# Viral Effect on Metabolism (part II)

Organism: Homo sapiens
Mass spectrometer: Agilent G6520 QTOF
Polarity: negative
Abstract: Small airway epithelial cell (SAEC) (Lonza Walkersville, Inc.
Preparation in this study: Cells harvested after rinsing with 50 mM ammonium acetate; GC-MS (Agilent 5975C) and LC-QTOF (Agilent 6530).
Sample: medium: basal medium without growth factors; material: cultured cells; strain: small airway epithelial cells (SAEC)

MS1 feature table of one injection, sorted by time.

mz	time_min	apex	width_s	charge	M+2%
116.999	30.03	1.0e3	54	-	-
261.127	30.03	8.2e2	21	-	-
447.273	30.05	1.3e3	136	-	-
254.141	30.05	7.8e2	11	-	-
253.069	30.07	1.7e3	10	-	-
344.986	30.07	1.3e3	6	-	-
352.855	30.07	9.8e2	64	-	-
254.138	30.07	8.0e2	41	-	-
269.247	30.08	1.1e3	106	-	-
344.992	30.10	1.4e3	32	-	-
156.952	30.10	1.3e3	14	-	-
192.070	30.10	1.1e3	59	-	-
249.974	30.10	8.0e2	92	-	-
345.086	30.12	1.1e3	124	-	-
261.058	30.13	1.3e3	29	-	-
352.035	30.13	1.1e3	51	-	-
257.924	30.13	8.5e2	22	-	-
288.912	30.15	1.3e3	6	-	-
997.017	30.15	8.7e2	12	-	-
794.949	30.17	9.1e2	59	-	-
194.055	30.17	8.7e2	12	-	-
195.035	30.20	1.1e3	14	-	-
275.220	30.20	9.5e2	74	-	-
207.200	30.22	1.1e3	8	-	-
459.310	30.22	9.3e2	34	-	-
334.146	30.22	8.6e2	15	-	-
271.021	30.23	1.1e3	11	-	-
196.998	30.23	8.2e2	10	-	-
449.278	30.23	7.9e2	10	-	-
365.259	30.25	1.2e3	44	-	-
196.903	30.25	8.6e2	18	-	-
192.904	30.25	8.2e2	52	-	-
269.244	30.25	7.6e2	12	-	-
591.336	30.27	8.8e2	59	-	-
366.051	30.28	7.9e2	45	-	-
262.074	30.32	1.3e3	48	-	-
473.290	30.32	8.7e2	5	-	-
608.377	30.32	8.2e2	39	-	-
191.019	30.37	1.1e3	52	-	-
434.294	30.37	9.3e2	11	-	-
194.982	30.37	8.4e2	11	-	-
984.994	30.37	7.8e2	139	-	-
254.025	30.37	7.6e2	11	-	-
390.248	30.38	1.0e3	14	-	-
418.252	30.38	7.9e2	40	-	-
156.949	30.40	1.2e3	17	-	-
176.928	30.40	8.5e2	21	-	-
449.286	30.40	8.4e2	15	-	-
396.864	30.40	8.3e2	31	-	-
248.048	30.43	1.1e3	15	-	-
195.040	30.43	9.3e2	10	-	-
908.053	30.43	8.1e2	81	-	-
361.190	30.43	7.6e2	26	-	-
286.102	30.45	1.4e3	87	-	-
117.000	30.45	1.1e3	37	-	-
334.142	30.45	8.4e2	12	-	-
263.100	30.45	7.9e2	12	-	-
473.283	30.47	8.7e2	34	-	-
609.358	30.48	7.8e2	13	-	-
339.199	30.50	8.2e2	70	-	-
220.065	30.52	1.2e3	32	-	-
325.184	30.52	1.1e3	126	-	-
272.886	30.52	7.5e2	24	-	-
234.046	30.53	9.7e2	8	-	-
250.981	30.53	8.4e2	7	-	-
286.047	30.53	7.6e2	34	-	-
307.007	30.55	1.1e3	15	-	-
449.292	30.55	7.9e2	5	-	-
297.153	30.57	1.1e3	130	-	-
351.098	30.58	1.2e3	17	-	-
263.103	30.58	9.7e2	17	-	-
344.990	30.62	1.1e3	14	-	-
195.037	30.62	1.0e3	9	-	-
390.252	30.62	1.0e3	31	-	-
194.936	30.63	1.5e3	26	-	-
286.102	30.63	1.2e3	29	-	-
365.254	30.63	1.1e3	12	-	-
129.092	30.63	1.1e3	102	-	-
185.154	30.63	8.5e2	17	-	-
388.816	30.63	8.0e2	64	-	-
156.951	30.65	1.2e3	18	-	-
318.149	30.65	1.1e3	170	-	-
244.986	30.68	8.9e2	6	-	-
434.289	30.68	8.7e2	27	-	-
449.284	30.68	7.6e2	9	-	-
444.972	30.70	1.7e3	168	-	-
210.926	30.70	1.6e3	8	-	-
325.183	30.72	9.8e2	8	-	-
261.126	30.72	7.9e2	25	-	-
194.935	30.73	1.6e3	16	-	-
352.035	30.73	1.1e3	20	-	-
365.108	30.73	9.2e2	11	-	-
210.928	30.75	1.6e3	14	-	-
297.030	30.75	7.6e2	20	-	-
248.053	30.77	1.1e3	29	-	-
194.982	30.77	9.6e2	10	-	-
286.046	30.77	8.9e2	53	-	-
341.028	30.80	1.2e3	28	-	-
156.947	30.80	1.1e3	7	-	-
780.028	30.80	9.8e2	92	-	-
580.963	30.80	8.6e2	237	-	-
459.306	30.80	8.2e2	45	-	-
480.971	30.82	1.0e3	14	-	-
233.924	30.85	1.3e3	116	-	-
334.141	30.85	8.0e2	11	1	-
271.018	30.87	9.6e2	20	-	-
432.259	30.88	1.4e3	12	-	-
365.263	30.88	1.2e3	14	-	-
419.240	30.88	8.4e2	11	-	-
134.973	30.88	7.9e2	73	-	-
215.036	30.90	1.6e3	113	-	-
138.019	30.90	8.8e2	22	-	-
125.007	30.90	7.9e2	109	-	-
430.972	30.92	1.5e3	110	-	-
318.146	30.92	1.1e3	11	-	-
365.112	30.92	8.0e2	21	-	-
205.156	30.93	7.8e2	5	-	-
132.996	30.95	1.3e3	154	-	-
155.947	30.98	1.3e3	112	-	-
291.103	30.98	1.1e3	20	-	-
225.080	31.02	1.4e3	91	-	-
234.926	31.02	9.2e2	8	-	-
194.984	31.02	9.0e2	25	-	-
327.015	31.03	1.5e3	67	-	-
473.288	31.03	9.9e2	30	-	-
119.136	31.05	9.7e2	69	-	-
195.038	31.05	7.6e2	8	-	-
310.901	31.07	1.1e3	11	-	-
494.968	31.08	1.5e3	271	-	-
307.012	31.08	1.4e3	79	-	-
352.855	31.08	8.4e2	54	-	-
261.057	31.10	1.5e3	51	-	-
956.978	31.10	1.0e3	47	-	-
199.172	31.10	9.8e2	13	-	-
883.001	31.10	9.0e2	35	-	-
377.186	31.10	8.7e2	32	-	-
211.065	31.12	1.2e3	102	-	-
351.093	31.13	1.3e3	16	-	-
365.260	31.13	1.3e3	17	-	-
262.074	31.13	1.2e3	52	-	-
261.125	31.13	9.0e2	15	-	-
210.924	31.18	1.3e3	11	-	-
334.143	31.18	1.0e3	22	-	-
418.245	31.18	7.6e2	19	-	-
195.034	31.20	8.4e2	5	-	-
352.036	31.22	1.0e3	15	-	-
269.247	31.23	1.0e3	72	-	-
156.950	31.25	1.0e3	8	-	-
198.956	31.27	8.6e2	26	-	-
473.284	31.28	8.7e2	46	-	-
287.102	31.30	9.5e2	37	-	-
404.232	31.30	7.7e2	42	-	-
286.102	31.32	1.4e3	56	-	-
339.201	31.32	8.8e2	11	-	-
254.137	31.32	8.0e2	30	-	-
449.279	31.32	7.6e2	24	-	-
211.062	31.33	1.2e3	6	-	-
297.150	31.33	1.0e3	21	-	-
156.947	31.37	1.1e3	14	-	-
347.009	31.37	8.6e2	57	-	-
255.027	31.38	1.3e3	110	-	-
132.938	31.38	1.1e3	11	-	-
271.016	31.38	9.0e2	8	-	-
192.067	31.38	8.7e2	8	-	-
250.030	31.38	7.9e2	11	-	-
220.065	31.40	1.1e3	79	-	-
334.142	31.40	9.7e2	63	-	-
365.108	31.40	9.5e2	65	-	-
117.000	31.40	8.3e2	15	-	-
185.152	31.40	7.9e2	27	-	-
365.254	31.42	9.5e2	6	-	-
207.199	31.43	1.2e3	16	-	-
459.309	31.43	7.9e2	24	-	-
205.159	31.47	8.7e2	21	-	-
195.035	31.47	8.1e2	8	-	-
311.167	31.48	9.7e2	22	-	-
269.044	31.48	7.9e2	28	-	-
116.073	31.48	7.8e2	39	-	-
354.851	31.48	7.8e2	26	-	-
461.296	31.50	1.0e3	18	-	-
156.949	31.50	1.0e3	7	-	-
344.984	31.52	1.1e3	11	-	-
390.248	31.53	8.4e2	32	-	-
352.036	31.55	9.3e2	23	-	-
244.986	31.55	7.9e2	32	-	-
253.073	31.57	1.5e3	7	-	-
210.926	31.57	1.3e3	9	-	-
261.059	31.57	1.3e3	12	-	-
116.998	31.57	1.1e3	43	-	-
194.986	31.57	8.8e2	7	-	-
210.929	31.60	1.5e3	9	-	-
195.041	31.62	9.2e2	11	-	-
434.292	31.62	8.7e2	13	-	-
291.100	31.63	1.2e3	32	-	-
156.953	31.63	9.9e2	6	-	-
386.816	31.63	7.6e2	32	-	-
253.071	31.65	1.7e3	5	-	-
212.074	31.65	8.8e2	27	-	-
327.016	31.67	1.4e3	20	-	-
119.136	31.67	1.0e3	55	-	-
